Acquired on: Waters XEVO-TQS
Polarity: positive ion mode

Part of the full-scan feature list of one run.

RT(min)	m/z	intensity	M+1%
1.99	192.346	1.3e8	-
1.99	192.282	1.3e8	-
1.99	192.218	1.3e8	-
1.99	192.154	1.3e8	-
1.99	192.090	1.3e8	-
1.99	192.026	1.3e8	-
1.99	191.962	1.3e8	-
1.99	191.898	1.3e8	-
1.99	191.834	1.3e8	-
1.99	192.410	1.3e8	-
1.99	191.705	1.3e8	-
6.27	700.214	1.3e8	-
6.27	700.278	1.3e8	-
6.27	656.679	1.3e8	-
6.27	612.184	1.3e8	-
6.27	612.248	1.3e8	-
6.27	612.312	1.3e8	-
6.27	612.376	1.3e8	-
6.27	612.440	1.3e8	-
6.27	612.568	1.3e8	-
6.27	612.632	1.3e8	-
6.27	612.696	1.3e8	-
6.27	612.760	1.3e8	-
6.27	612.824	1.3e8	-
6.27	612.888	1.3e8	-
6.27	612.952	1.3e8	-
6.27	613.016	1.3e8	-
6.27	613.080	1.3e8	-
6.27	612.504	1.3e8	-
6.27	611.864	1.3e8	-
6.27	611.928	1.3e8	-
6.27	611.992	1.3e8	-
6.27	612.056	1.3e8	-
6.27	612.120	1.3e8	-
6.27	613.144	1.3e8	-
6.27	700.982	1.3e8	-
6.27	655.911	1.3e8	-
6.27	656.039	1.3e8	-
6.27	656.103	1.3e8	-
6.27	656.167	1.3e8	-
6.27	656.231	1.3e8	-
6.27	656.295	1.3e8	-
6.27	656.359	1.3e8	-
6.27	656.423	1.3e8	-
6.27	656.487	1.3e8	-
6.27	656.551	1.3e8	-
6.27	656.615	1.3e8	-
6.27	655.975	1.3e8	-
6.27	613.272	1.3e8	-
6.27	701.046	1.3e8	-
6.27	613.208	1.3e8	-
6.27	568.712	1.3e8	-
6.27	568.648	1.3e8	-
6.27	568.584	1.3e8	-
6.27	568.520	1.3e8	-
6.27	568.456	1.3e8	-
6.27	568.392	1.3e8	-
6.27	568.328	1.3e8	-
6.27	568.264	1.3e8	-
6.27	568.200	1.3e8	-
6.27	568.136	1.3e8	-
6.27	568.072	1.3e8	-
6.27	568.008	1.3e8	-
6.27	567.944	1.3e8	-
6.27	567.880	1.3e8	-
6.27	524.023	1.3e8	-
6.27	524.472	1.3e8	-
6.27	524.087	1.3e8	-
6.27	524.407	1.3e8	-
6.27	524.343	1.3e8	-
6.27	524.216	1.3e8	-
6.27	524.280	1.3e8	-
6.27	524.151	1.3e8	-
6.27	568.776	1.3e8	-
6.27	523.959	1.3e8	-
6.27	613.336	1.3e8	-
6.27	524.536	1.3e8	-
6.27	656.743	1.3e8	-
6.27	613.400	1.3e8	-
6.27	613.464	1.3e8	-
6.27	567.816	1.3e8	-
6.27	656.808	1.3e8	-
6.27	524.600	1.3e8	-
6.27	568.840	1.3e8	-
6.27	657.000	1.3e8	-
6.27	656.871	1.2e8	-
6.27	657.128	1.2e8	-
6.27	657.064	1.2e8	-
6.27	656.935	1.2e8	-
6.27	657.192	1.2e8	-
6.27	657.448	1.2e8	-
6.27	569.416	1.2e8	-
6.27	657.384	1.2e8	-
6.27	657.320	1.1e8	-
6.27	657.512	1.1e8	-
6.27	657.256	1.1e8	-
6.27	657.576	1.1e8	-
6.30	788.371	1.3e8	-
6.30	788.307	1.3e8	-
6.30	788.243	1.3e8	-
